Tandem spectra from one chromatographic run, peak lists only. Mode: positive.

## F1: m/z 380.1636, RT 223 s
120.0469 / 37
120.0783 / 60
129.1018 / 61
132.0832 / 35
133.0973 / 34
150.0355 / 67
170.0821 / 337
171.0675 / 50
171.0876 / 38
176.0548 / 40
177.0480 / 447
178.0488 / 36
187.1440 / 91
203.0631 / 999
204.0486 / 143
205.0568 / 74
221.0738 / 50
226.1175 / 36
229.1578 / 35
306.0816 / 136
307.0869 / 34
324.1029 / 67

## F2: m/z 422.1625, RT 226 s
110.0705 / 42
136.0751 / 80
147.0659 / 37
148.0729 / 47
149.0842 / 44
150.0904 / 154
152.0500 / 35
157.1353 / 57
171.0097 / 43
180.0491 / 32
180.9934 / 40
181.0546 / 65
259.0417 / 124
284.0715 / 58
285.0575 / 65
302.0837 / 999
303.0852 / 150
304.0870 / 47
330.0785 / 62
348.0890 / 494
349.0920 / 100
404.1513 / 36

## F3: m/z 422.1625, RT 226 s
120.0792 / 79
124.0763 / 41
146.0596 / 50
147.0687 / 47
149.0831 / 59
150.0918 / 131
151.0932 / 66
155.0138 / 42
164.0691 / 43
180.0441 / 49
181.0530 / 113
246.0315 / 40
259.0399 / 149
268.0498 / 48
302.0840 / 999
303.0846 / 170
304.0793 / 90
330.0798 / 51
348.0899 / 677
349.0929 / 126
350.0973 / 43
404.1524 / 42

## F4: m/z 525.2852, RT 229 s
110.0706 / 227
120.0788 / 227
129.1010 / 343
136.0750 / 359
156.0766 / 159
157.1015 / 148
166.0880 / 185
182.0790 / 134
183.1087 / 169
183.1463 / 216
187.1064 / 391
199.1067 / 136
200.1385 / 146
201.1196 / 170
215.1353 / 164
235.1125 / 135
237.1277 / 176
244.1334 / 170
293.1125 / 146
313.1988 / 135
337.1805 / 135
525.2880 / 999

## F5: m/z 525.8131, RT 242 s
110.0713 / 122
120.0793 / 164
129.1015 / 362
136.0746 / 187
173.1278 / 999
197.1238 / 121
199.1076 / 282
201.1237 / 228
215.1368 / 151
226.1192 / 109
227.1026 / 624
228.1679 / 106
229.1548 / 625
230.1576 / 201
266.1510 / 130
297.1891 / 234
326.1712 / 141
360.2083 / 162
397.2401 / 194
425.7549 / 242
426.7546 / 112
454.2662 / 166

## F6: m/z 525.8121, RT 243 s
116.0724 / 398
120.0794 / 458
129.1015 / 839
136.0741 / 885
141.1042 / 406
156.0788 / 288
158.0877 / 313
159.0888 / 334
159.1102 / 263
173.1272 / 999
185.0908 / 338
187.1097 / 352
199.1815 / 359
202.1236 / 276
227.1034 / 616
228.1028 / 288
228.1325 / 415
229.1148 / 323
229.1550 / 984
252.1158 / 396
310.1460 / 263
425.7550 / 259

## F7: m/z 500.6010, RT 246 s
120.0821 / 415
127.0856 / 354
129.1026 / 999
143.1209 / 407
145.0589 / 417
159.0892 / 805
160.0879 / 356
173.0562 / 341
173.1285 / 400
175.1196 / 887
177.0536 / 659
185.1589 / 520
188.0728 / 362
213.0906 / 483
216.0996 / 360
244.0932 / 988
261.0897 / 497
272.1270 / 339
282.1210 / 384
370.1734 / 373
387.2011 / 360
483.2501 / 455

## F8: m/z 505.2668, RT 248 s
110.0697 / 410
120.0791 / 610
129.1008 / 479
130.0664 / 331
130.0837 / 354
132.1030 / 336
136.0772 / 424
143.1166 / 426
159.0885 / 573
169.1336 / 999
173.1253 / 774
175.1235 / 334
185.0914 / 343
185.1651 / 366
187.1058 / 675
188.0750 / 311
197.1275 / 748
215.1372 / 532
217.1375 / 905
229.1538 / 394
243.1335 / 854
261.1427 / 354

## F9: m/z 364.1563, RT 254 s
107.0488 / 28
110.0729 / 37
126.0890 / 37
130.0661 / 33
132.0567 / 104
135.0624 / 49
139.0213 / 29
141.0004 / 39
147.0691 / 32
148.0767 / 35
149.0847 / 193
152.0688 / 32
163.0217 / 29
166.0840 / 26
180.0995 / 28
245.0336 / 28
258.0314 / 40
273.0610 / 27
290.0836 / 999
291.0857 / 114
292.0807 / 45
343.1624 / 49

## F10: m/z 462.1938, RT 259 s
120.0809 / 73
129.1026 / 41
134.0598 / 55
147.0671 / 43
148.0762 / 72
149.0830 / 291
150.0900 / 73
152.0520 / 68
179.0154 / 146
180.0453 / 181
181.0555 / 139
191.0669 / 50
234.1118 / 44
302.0806 / 42
353.0815 / 52
370.1100 / 130
371.1063 / 49
388.1205 / 999
389.1230 / 123
390.1218 / 97
444.1836 / 57
462.1985 / 48

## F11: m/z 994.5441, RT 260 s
126.0537 / 42
195.1108 / 48
199.1796 / 26
227.1703 / 23
379.2007 / 34
421.2850 / 27
508.2406 / 33
574.2669 / 41
637.2744 / 26
671.3244 / 73
672.3253 / 43
750.3673 / 24
768.3755 / 999
769.3807 / 380
770.3818 / 122
771.3870 / 31
994.5433 / 186

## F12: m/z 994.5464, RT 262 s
99.0585 / 27
126.0557 / 46
183.1490 / 24
185.0972 / 23
227.1731 / 35
229.1542 / 28
393.2844 / 25
508.2411 / 42
540.2189 / 34
559.1631 / 24
574.2732 / 32
637.2892 / 33
638.2759 / 36
671.3256 / 126
672.3302 / 58
768.3778 / 999
768.4629 / 38
768.5388 / 31
769.3789 / 374
770.3833 / 107
771.3909 / 60
994.5454 / 210

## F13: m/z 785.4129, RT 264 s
116.0695 / 301
120.0790 / 183
143.1158 / 202
157.0512 / 181
187.1067 / 194
203.1041 / 185
212.0977 / 196
214.1085 / 188
228.1362 / 221
233.0853 / 211
233.1362 / 183
291.0969 / 185
339.0724 / 183
341.2133 / 219
342.1348 / 217
352.1733 / 204
357.1747 / 228
359.1768 / 188
398.1407 / 194
405.2101 / 236
491.2376 / 179
785.4141 / 999

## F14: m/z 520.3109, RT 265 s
110.0699 / 170
120.0788 / 201
129.1034 / 160
130.0842 / 220
143.1168 / 668
144.1200 / 193
171.1113 / 999
185.1645 / 216
199.1070 / 785
227.1028 / 774
228.1040 / 169
229.1135 / 148
235.1033 / 151
256.1329 / 203
270.1808 / 577
283.1371 / 252
301.1502 / 185
318.1753 / 383
329.1805 / 197
340.1864 / 175
431.2626 / 219
511.2432 / 165

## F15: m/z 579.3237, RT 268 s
110.0709 / 181
120.0816 / 218
132.1011 / 258
155.0825 / 253
166.0863 / 135
180.1019 / 159
187.1090 / 131
197.1258 / 290
212.1005 / 164
215.1393 / 999
217.1334 / 132
228.1358 / 158
233.1515 / 164
243.1341 / 577
244.1376 / 147
256.1299 / 141
272.1616 / 132
287.0524 / 135
342.2020 / 197
369.2104 / 206
387.2240 / 248
412.2159 / 137

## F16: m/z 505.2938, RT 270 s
119.0477 / 136
120.0791 / 125
173.1301 / 94
187.1435 / 80
201.0750 / 100
201.1221 / 179
204.1008 / 80
205.1582 / 91
229.1210 / 81
229.1550 / 138
230.1232 / 112
274.1615 / 79
286.0905 / 75
287.0907 / 88
311.1192 / 113
329.1312 / 999
330.1340 / 251
331.1282 / 77
487.1525 / 169
488.1538 / 71
503.3190 / 74
505.2940 / 256

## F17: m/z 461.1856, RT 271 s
120.0796 / 135
124.0764 / 56
136.0746 / 277
148.0733 / 52
149.0845 / 52
155.0256 / 92
164.0701 / 999
165.0738 / 105
166.0856 / 367
173.0373 / 311
175.0354 / 48
180.1022 / 49
272.0843 / 66
276.0802 / 156
289.1511 / 62
300.0773 / 134
318.0899 / 100
336.1001 / 957
337.1024 / 284
338.1000 / 63
388.1210 / 106
461.1841 / 163

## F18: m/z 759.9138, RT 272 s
101.0727 / 318
136.0716 / 322
139.0365 / 301
173.1266 / 999
182.0941 / 238
185.1260 / 312
187.1047 / 280
199.1077 / 255
201.1239 / 380
228.0945 / 221
229.1532 / 664
231.1012 / 235
262.1200 / 229
270.1100 / 325
315.1404 / 248
333.1358 / 238
357.1758 / 272
414.1712 / 227
431.2227 / 270
525.1537 / 238
596.7955 / 305
648.2642 / 218

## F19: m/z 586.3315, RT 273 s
110.0723 / 297
120.0805 / 316
129.1011 / 434
136.0752 / 283
155.1190 / 236
169.0973 / 404
173.0952 / 226
173.1259 / 244
180.0995 / 336
197.1273 / 342
200.1378 / 246
215.1384 / 999
233.1507 / 418
243.1331 / 419
244.1304 / 254
247.1125 / 267
252.1383 / 220
263.1391 / 246
299.1381 / 245
339.1655 / 285
342.2000 / 360
383.2273 / 274

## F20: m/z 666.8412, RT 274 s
110.0709 / 434
120.0813 / 227
129.0999 / 318
136.0748 / 255
147.0762 / 292
163.0382 / 215
166.0854 / 227
179.0699 / 219
180.0974 / 294
185.0971 / 245
197.1308 / 219
200.1403 / 211
215.1349 / 371
217.1159 / 999
218.1203 / 257
235.1035 / 255
286.1352 / 221
300.1472 / 211
369.2121 / 229
448.1312 / 340
474.2231 / 227
606.3851 / 213

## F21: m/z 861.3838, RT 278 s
120.0810 / 536
129.1045 / 199
130.0636 / 300
135.0410 / 215
136.0752 / 579
141.1008 / 197
159.0891 / 496
169.0984 / 191
175.1167 / 193
187.1454 / 213
229.1524 / 361
259.0547 / 222
304.1394 / 197
357.1761 / 205
391.1685 / 211
393.1670 / 211
442.2005 / 207
458.1673 / 213
573.2140 / 191
806.0961 / 228
845.8942 / 203
861.3842 / 999

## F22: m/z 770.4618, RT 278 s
136.0727 / 390
200.1412 / 271
201.1256 / 309
202.0769 / 267
215.1377 / 554
229.1172 / 999
229.1541 / 322
243.1323 / 342
254.1458 / 280
270.1520 / 249
274.1592 / 280
295.1376 / 247
296.2071 / 311
310.2102 / 318
316.1879 / 472
342.1994 / 745
443.2545 / 304
455.2841 / 626
538.3248 / 324
556.3332 / 421
621.2022 / 251
768.4062 / 273

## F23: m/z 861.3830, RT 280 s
120.0780 / 174
129.0634 / 129
130.0660 / 235
136.0756 / 306
141.1014 / 280
159.0915 / 372
159.1117 / 116
160.0968 / 132
170.0586 / 136
180.1044 / 143
245.1259 / 139
289.1489 / 121
292.1290 / 114
301.1483 / 145
310.1066 / 118
348.1645 / 113
381.1888 / 118
407.0792 / 126
552.0441 / 140
557.3154 / 119
813.1247 / 121
861.3840 / 999

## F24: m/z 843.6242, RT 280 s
112.0863 / 262
120.0792 / 445
136.0747 / 754
159.0901 / 496
173.0906 / 238
186.0712 / 279
187.1069 / 698
189.0856 / 296
191.1128 / 349
201.1140 / 260
204.0845 / 376
227.1055 / 207
242.1511 / 248
282.1779 / 217
386.2029 / 212
388.1557 / 250
398.1968 / 221
804.4756 / 226
813.6349 / 217
817.4666 / 245
839.3724 / 294
843.6291 / 999

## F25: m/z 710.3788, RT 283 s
104.0517 / 199
120.0802 / 470
166.0881 / 199
201.1228 / 239
215.0994 / 265
215.1408 / 238
219.1475 / 983
220.1480 / 233
229.1512 / 229
233.1620 / 213
243.1340 / 218
247.1430 / 999
248.1479 / 213
254.1521 / 210
261.1625 / 418
343.1648 / 246
360.2323 / 218
361.2283 / 231
408.7109 / 286
457.2303 / 205
464.2237 / 220
465.2297 / 213

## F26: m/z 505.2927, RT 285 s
103.0395 / 83
110.0701 / 126
116.0706 / 119
120.0811 / 162
122.0256 / 79
130.0854 / 114
135.0799 / 81
136.0732 / 86
144.1021 / 177
149.0940 / 79
157.0474 / 99
163.1471 / 145
166.0847 / 112
177.1614 / 97
201.0759 / 165
205.1575 / 194
223.1676 / 85
226.1292 / 90
237.1367 / 95
446.2170 / 87
503.2733 / 217
505.2920 / 999

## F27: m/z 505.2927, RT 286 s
110.0716 / 265
130.0840 / 495
138.0904 / 200
144.1029 / 404
158.0590 / 213
166.0827 / 272
180.0990 / 370
187.1504 / 261
199.1837 / 268
201.0755 / 323
205.1550 / 241
215.0750 / 198
217.0794 / 254
221.0976 / 272
227.1752 / 272
256.1368 / 215
305.1736 / 234
306.1737 / 277
341.1468 / 210
345.1535 / 224
503.2684 / 308
505.2917 / 999

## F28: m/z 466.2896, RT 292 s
110.0711 / 108
111.0767 / 29
120.0810 / 27
156.0768 / 195
180.0976 / 39
212.1342 / 30
215.1392 / 27
225.1364 / 35
270.1347 / 26
271.1407 / 46
285.1601 / 210
286.1594 / 71
287.1766 / 26
318.1656 / 26
343.1647 / 220
344.1722 / 999
345.1763 / 209
363.1443 / 26
420.2840 / 104
421.2859 / 44
422.2987 / 43
466.2895 / 285

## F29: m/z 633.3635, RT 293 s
110.0708 / 697
129.1010 / 744
133.0855 / 999
143.1205 / 608
166.0843 / 575
175.0944 / 532
177.1112 / 721
180.0999 / 575
195.1175 / 674
199.1047 / 532
201.1202 / 565
212.1004 / 523
215.1424 / 532
219.1322 / 580
223.1083 / 853
244.1299 / 528
246.0862 / 622
344.9639 / 688
357.1438 / 659
518.2299 / 575
571.3316 / 547
631.3459 / 933

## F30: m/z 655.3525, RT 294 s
102.0502 / 99
120.0782 / 243
129.1009 / 154
133.0853 / 153
136.0746 / 155
137.0582 / 156
166.0849 / 203
197.1278 / 115
229.1512 / 197
230.0783 / 98
243.1305 / 111
249.1662 / 101
277.1538 / 104
299.1393 / 112
303.1298 / 99
343.1653 / 99
350.2083 / 167
462.2104 / 99
652.3419 / 300
652.8425 / 210
653.3440 / 108
655.3517 / 999

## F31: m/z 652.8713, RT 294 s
120.0832 / 597
129.1009 / 369
132.0998 / 326
133.0836 / 646
136.0761 / 472
143.1173 / 366
177.1076 / 515
180.1001 / 344
189.0867 / 384
215.1371 / 521
217.1198 / 999
231.1130 / 494
257.1389 / 350
269.1328 / 402
271.0964 / 329
304.1298 / 359
349.1774 / 369
392.1697 / 414
421.2073 / 335
437.2315 / 484
481.2658 / 350
509.6762 / 326

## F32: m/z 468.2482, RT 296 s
110.0700 / 224
120.0790 / 67
152.0667 / 59
156.0754 / 245
159.1144 / 55
180.1007 / 71
197.1247 / 68
212.1303 / 57
270.1462 / 73
271.1415 / 91
272.1542 / 56
285.1577 / 243
306.1436 / 55
343.1649 / 247
344.1726 / 999
345.1738 / 124
347.1619 / 86
375.1259 / 59
378.1714 / 60
420.2777 / 88
466.2930 / 100
468.2473 / 85

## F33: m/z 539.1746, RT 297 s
107.0490 / 999
137.0613 / 237
201.1208 / 273
205.0493 / 340
247.0606 / 382
259.0573 / 280
271.0576 / 235
289.0681 / 217
301.0732 / 256
313.0699 / 252
331.0787 / 341
335.0849 / 336
377.0999 / 269
383.1124 / 425
395.1162 / 201
401.1253 / 251
407.1125 / 268
419.1131 / 291
437.1282 / 274
438.1199 / 230
449.1207 / 272
467.1334 / 231

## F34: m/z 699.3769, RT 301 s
120.0796 / 175
133.0869 / 128
137.0577 / 109
177.1092 / 99
187.1066 / 154
201.1200 / 114
217.1352 / 121
226.1211 / 107
229.1539 / 188
245.1334 / 141
272.1192 / 101
277.0930 / 123
288.1538 / 109
300.1069 / 107
304.1252 / 119
342.1559 / 98
363.1571 / 109
501.2349 / 103
696.3716 / 288
696.8799 / 129
697.3657 / 130
699.3765 / 999

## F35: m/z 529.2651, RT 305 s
120.0795 / 23
129.1004 / 30
162.0760 / 20
180.0970 / 41
206.0675 / 21
224.0783 / 115
239.1021 / 999
240.1053 / 153
241.1038 / 32
327.1580 / 28
374.1686 / 34
386.1700 / 141
387.1743 / 35
388.1850 / 29
511.2538 / 37

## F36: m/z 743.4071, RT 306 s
129.1038 / 154
133.0828 / 138
136.0773 / 121
173.1318 / 107
180.1014 / 350
185.1646 / 101
227.1034 / 162
256.1237 / 104
286.1577 / 109
287.1418 / 125
303.1661 / 108
389.1193 / 101
393.2130 / 124
481.2512 / 106
483.2720 / 101
507.2779 / 124
569.3104 / 107
639.3384 / 166
740.3944 / 199
740.8973 / 105
741.3942 / 122
743.4031 / 999

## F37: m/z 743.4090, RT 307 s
120.0822 / 246
133.0842 / 237
136.0773 / 145
137.0561 / 201
157.0993 / 157
166.0853 / 180
180.1016 / 287
199.1125 / 147
204.0975 / 206
213.1573 / 141
229.1565 / 151
244.1254 / 163
263.1014 / 191
320.1311 / 153
327.2019 / 150
357.0598 / 145
429.1429 / 155
525.2785 / 264
561.2324 / 154
640.3179 / 168
740.3973 / 260
743.4024 / 999

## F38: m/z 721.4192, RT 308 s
120.0808 / 195
129.1006 / 240
130.0842 / 223
131.0723 / 195
133.0841 / 260
136.0727 / 317
152.0422 / 197
175.0833 / 225
177.1122 / 328
180.0981 / 271
210.1117 / 216
217.1186 / 208
229.1529 / 182
239.1458 / 194
287.1499 / 194
289.1498 / 181
299.1288 / 195
303.1719 / 199
472.2090 / 999
473.2056 / 334
475.2316 / 208
718.8829 / 252

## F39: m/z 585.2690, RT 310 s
104.0579 / 196
110.0711 / 342
120.0792 / 323
129.1013 / 222
136.0736 / 207
157.1313 / 273
166.0595 / 229
180.1004 / 331
185.1649 / 220
215.1366 / 999
229.1552 / 626
256.1333 / 231
277.1303 / 199
299.2272 / 249
301.1565 / 299
303.1675 / 360
318.1713 / 255
340.1607 / 207
347.1089 / 249
373.1156 / 194
447.1887 / 212
585.2670 / 212

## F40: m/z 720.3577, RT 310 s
129.1017 / 145
159.0915 / 138
173.0898 / 68
176.1151 / 67
214.1052 / 66
218.1026 / 65
229.1522 / 134
232.1360 / 63
243.1002 / 72
243.1240 / 63
287.1352 / 64
299.1347 / 96
301.1553 / 88
303.1664 / 81
311.1617 / 72
343.1595 / 91
409.2219 / 69
468.5689 / 63
472.2071 / 999
473.2093 / 340
596.2884 / 74
720.3589 / 463

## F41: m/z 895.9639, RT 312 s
187.1061 / 999
188.1124 / 108
202.1202 / 112
209.0917 / 261
216.1022 / 164
227.1090 / 132
244.0935 / 284
289.1546 / 133
316.1522 / 149
357.1748 / 149
357.7475 / 110
399.2402 / 109
422.1604 / 122
428.2084 / 128
447.1960 / 129
511.2506 / 122
546.2913 / 120
589.3015 / 120
591.3239 / 138
606.2621 / 109
624.3258 / 147
664.7699 / 108

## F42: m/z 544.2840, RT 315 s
136.0752 / 72
148.0747 / 94
152.0493 / 71
159.0905 / 99
164.0700 / 368
165.0762 / 56
166.0851 / 148
169.0977 / 60
180.0459 / 389
180.0993 / 138
182.0619 / 230
236.1078 / 112
256.1342 / 94
291.1682 / 54
345.1258 / 999
346.1296 / 140
347.1280 / 78
363.1374 / 192
364.1458 / 53
401.1870 / 142
470.2067 / 77
544.2851 / 53

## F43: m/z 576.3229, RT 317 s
120.0838 / 300
129.1010 / 452
136.0723 / 260
137.0612 / 223
143.1168 / 999
157.1322 / 413
159.0859 / 278
171.1131 / 558
180.1017 / 380
187.0720 / 311
201.1263 / 220
226.1245 / 238
229.1184 / 567
244.1279 / 232
248.1624 / 296
300.1553 / 611
303.1699 / 318
345.2115 / 302
373.1700 / 339
458.7624 / 227
468.2509 / 289
560.3702 / 234

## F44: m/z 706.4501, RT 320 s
120.0821 / 80
124.0748 / 52
129.1033 / 50
136.0741 / 78
157.0584 / 57
159.0907 / 79
180.1027 / 58
187.1073 / 51
201.1223 / 50
217.1316 / 53
229.1575 / 102
233.1654 / 52
249.1576 / 67
257.1685 / 55
329.1386 / 69
343.1647 / 89
355.0907 / 56
569.3090 / 49
580.2662 / 49
585.2654 / 49
591.3177 / 91
706.4517 / 999

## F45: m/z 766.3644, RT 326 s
110.0733 / 38
116.0714 / 42
120.0831 / 43
124.0766 / 77
138.0910 / 45
180.1016 / 999
181.1036 / 115
195.1115 / 42
225.1407 / 39
261.1587 / 61
293.1124 / 42
301.1495 / 50
303.1690 / 738
304.1724 / 234
327.1154 / 88
339.1168 / 661
340.1226 / 195
381.1807 / 39
464.2030 / 205
465.2047 / 115
651.2426 / 42
766.3596 / 50

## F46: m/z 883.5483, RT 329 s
187.1393 / 328
199.1808 / 669
227.1753 / 994
228.1765 / 298
229.1532 / 975
287.0503 / 292
289.1515 / 292
298.1353 / 322
328.1823 / 528
342.1978 / 498
343.1673 / 522
411.2203 / 371
429.2368 / 363
455.2880 / 544
524.3002 / 363
526.3602 / 330
542.3172 / 999
554.3558 / 444
637.3911 / 482
655.4009 / 880
656.3977 / 390
883.5502 / 422

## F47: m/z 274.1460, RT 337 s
105.0701 / 64
112.0762 / 32
115.0552 / 249
116.0577 / 33
119.0498 / 32
123.0448 / 170
133.0649 / 140
143.0500 / 204
144.0534 / 20
147.0447 / 249
148.0475 / 45
151.0996 / 101
152.1077 / 100
161.0604 / 292
162.0642 / 27
171.0450 / 180
172.0474 / 25
189.0557 / 999
190.0592 / 91
274.1447 / 203

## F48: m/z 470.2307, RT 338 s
122.0626 / 57
139.1101 / 49
162.0928 / 56
166.0569 / 41
166.0868 / 76
173.1295 / 51
180.1039 / 69
224.1187 / 51
281.1334 / 41
327.1384 / 70
328.1375 / 42
343.1658 / 172
343.2002 / 45
344.1664 / 42
345.1464 / 999
346.1483 / 311
347.1523 / 56
362.0303 / 46
385.1760 / 46
452.2211 / 45
468.2455 / 50
468.3099 / 47

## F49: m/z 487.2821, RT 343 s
121.1014 / 320
130.0819 / 181
135.1149 / 255
139.0347 / 178
144.1011 / 235
157.0485 / 189
162.1114 / 216
163.1508 / 281
180.1047 / 189
197.1364 / 224
205.1558 / 422
224.1025 / 235
284.1654 / 195
286.1357 / 203
307.1884 / 484
308.1971 / 308
319.1969 / 179
343.1620 / 220
355.1056 / 179
402.2459 / 179
426.2584 / 197
487.2841 / 999

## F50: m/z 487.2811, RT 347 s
105.0680 / 163
109.0984 / 143
121.1005 / 195
134.0288 / 142
136.0727 / 158
141.0615 / 146
144.1031 / 190
157.0473 / 151
163.1452 / 214
166.0859 / 379
199.1466 / 152
203.1018 / 142
271.2062 / 157
281.1387 / 158
299.1360 / 225
307.1910 / 318
343.1709 / 214
362.1139 / 161
384.2749 / 175
468.3096 / 180
472.3321 / 220
487.2811 / 999

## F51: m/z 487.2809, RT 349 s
110.0627 / 254
124.0742 / 357
131.0811 / 254
138.0931 / 283
144.0994 / 344
154.0509 / 243
157.0502 / 241
157.0990 / 293
163.1442 / 262
165.0924 / 336
166.0839 / 407
245.1624 / 246
269.1544 / 270
271.2046 / 272
295.1943 / 275
301.1518 / 254
303.1835 / 243
307.1904 / 267
343.1625 / 687
381.1787 / 309
422.1922 / 262
487.2816 / 999

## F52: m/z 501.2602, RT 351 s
103.0398 / 46
119.0844 / 40
127.0400 / 41
149.1296 / 60
162.1113 / 999
163.1137 / 56
166.0855 / 111
180.0981 / 60
199.1474 / 37
206.0797 / 38
211.1280 / 37
268.1712 / 41
285.1175 / 43
335.1589 / 38
343.1577 / 57
344.1702 / 48
378.0999 / 201
448.2889 / 81
466.2924 / 40
484.3085 / 49
485.3131 / 52
501.2657 / 51

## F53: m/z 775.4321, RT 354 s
129.1033 / 199
136.0745 / 202
157.0834 / 189
166.0879 / 229
169.0574 / 206
171.0765 / 184
180.1031 / 373
199.1118 / 191
217.1188 / 336
285.1260 / 172
296.1340 / 191
299.1334 / 169
301.1495 / 289
343.1629 / 999
344.1668 / 304
445.6855 / 169
467.2418 / 362
475.1631 / 169
527.2390 / 193
591.3155 / 601
592.3201 / 566
650.2919 / 217

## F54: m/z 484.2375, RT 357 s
109.1000 / 322
110.0639 / 199
132.0101 / 479
135.0813 / 336
135.1175 / 209
137.0948 / 211
145.0998 / 217
153.0932 / 207
166.0821 / 259
175.1470 / 205
191.1091 / 244
193.1254 / 244
201.1239 / 198
213.1554 / 278
219.1197 / 209
242.1947 / 207
250.0831 / 198
271.2067 / 240
331.1580 / 217
343.1646 / 368
359.1577 / 999
361.1642 / 215

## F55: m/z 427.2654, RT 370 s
111.0474 / 96
133.8382 / 111
135.1152 / 102
136.1198 / 95
157.1002 / 144
164.1161 / 92
166.0859 / 120
180.1019 / 110
187.1538 / 119
213.1642 / 162
214.1684 / 114
220.1154 / 132
221.1301 / 103
264.1447 / 132
299.1345 / 100
302.1125 / 93
302.1442 / 107
343.1641 / 265
344.1680 / 124
355.2599 / 113
425.1630 / 107
427.2627 / 999

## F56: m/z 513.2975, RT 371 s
95.0862 / 100
121.1015 / 143
130.0854 / 196
131.0886 / 95
144.1012 / 197
145.1042 / 94
157.1010 / 92
161.1328 / 128
166.0856 / 126
189.1653 / 120
203.1743 / 200
217.1348 / 95
243.1442 / 105
274.1091 / 131
310.1826 / 176
319.2407 / 95
333.2093 / 264
338.2552 / 105
343.1649 / 116
344.1650 / 112
392.2763 / 98
513.2980 / 999

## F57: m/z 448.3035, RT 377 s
123.1181 / 88
126.0221 / 90
133.1032 / 78
146.0240 / 83
152.0398 / 87
161.1301 / 68
162.0245 / 86
166.0880 / 145
169.1140 / 68
182.0642 / 77
211.1502 / 73
233.1124 / 72
325.1487 / 120
341.2459 / 82
343.1605 / 78
356.2342 / 78
356.6545 / 73
399.1187 / 130
430.2570 / 78
430.3308 / 89
446.2899 / 87
448.3045 / 999

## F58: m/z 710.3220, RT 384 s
166.0854 / 108
180.1010 / 999
231.1470 / 118
241.0643 / 298
242.0662 / 132
279.2349 / 103
287.1348 / 165
295.2284 / 105
297.1256 / 120
299.1379 / 394
300.1414 / 173
301.1472 / 174
303.1688 / 968
305.1724 / 109
420.1564 / 613
421.1637 / 167
449.2934 / 130
458.2060 / 150
459.2140 / 132
464.2212 / 303
567.3098 / 104
585.2253 / 136

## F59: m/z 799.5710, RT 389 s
129.1022 / 130
161.1275 / 132
166.0850 / 111
181.1209 / 102
213.1644 / 119
229.1585 / 102
341.2453 / 445
342.2546 / 104
343.1659 / 129
353.2429 / 117
355.2616 / 999
356.2625 / 230
359.2563 / 324
361.2868 / 196
373.2706 / 483
374.2732 / 195
379.2908 / 195
380.2942 / 128
391.2076 / 243
392.2465 / 211
393.2169 / 195
591.3168 / 196

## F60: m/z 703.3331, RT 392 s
290.0993 / 22
323.1383 / 21
343.1611 / 33
381.1426 / 107
382.1479 / 45
394.1502 / 33
395.1538 / 29
409.1741 / 22
411.1557 / 39
436.1594 / 25
437.1677 / 45
438.1713 / 39
441.1632 / 34
453.1639 / 413
454.1708 / 380
455.1784 / 391
456.1844 / 151
578.2495 / 999
579.2520 / 356
580.2561 / 88
591.3152 / 24
703.3319 / 362

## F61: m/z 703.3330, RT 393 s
299.1544 / 47
300.1554 / 35
323.1362 / 26
353.2437 / 24
381.1441 / 123
382.1489 / 56
383.1533 / 35
409.1711 / 39
410.1726 / 31
411.1550 / 53
437.1705 / 42
441.1657 / 29
453.1651 / 576
454.1708 / 447
455.1796 / 514
456.1833 / 121
457.1867 / 45
560.2410 / 23
578.2485 / 999
579.2527 / 406
580.2552 / 86
703.3320 / 437

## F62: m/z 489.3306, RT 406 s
110.0647 / 102
147.1163 / 114
175.1460 / 100
185.1296 / 112
192.1413 / 97
255.2091 / 284
273.2202 / 356
274.2229 / 178
287.1414 / 104
293.2165 / 101
343.1732 / 110
383.2929 / 337
384.3000 / 125
412.3214 / 282
413.3210 / 131
429.2630 / 321
430.3293 / 999
431.3326 / 312
469.2955 / 107
472.3379 / 161
473.3365 / 119
487.3091 / 154

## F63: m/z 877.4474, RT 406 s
126.0535 / 186
206.0820 / 149
303.2227 / 149
353.2483 / 369
358.1731 / 137
371.2601 / 230
415.3291 / 172
429.2600 / 649
430.2637 / 201
469.2704 / 158
471.1809 / 145
471.2758 / 256
473.1721 / 146
473.3195 / 691
474.3189 / 245
511.2750 / 146
629.2945 / 726
630.3003 / 481
631.3081 / 166
752.3615 / 151
753.3669 / 198
877.4504 / 999

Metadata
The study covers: Homo sapiens, Rattus norvegicus
Mass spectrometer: maXis
Preparation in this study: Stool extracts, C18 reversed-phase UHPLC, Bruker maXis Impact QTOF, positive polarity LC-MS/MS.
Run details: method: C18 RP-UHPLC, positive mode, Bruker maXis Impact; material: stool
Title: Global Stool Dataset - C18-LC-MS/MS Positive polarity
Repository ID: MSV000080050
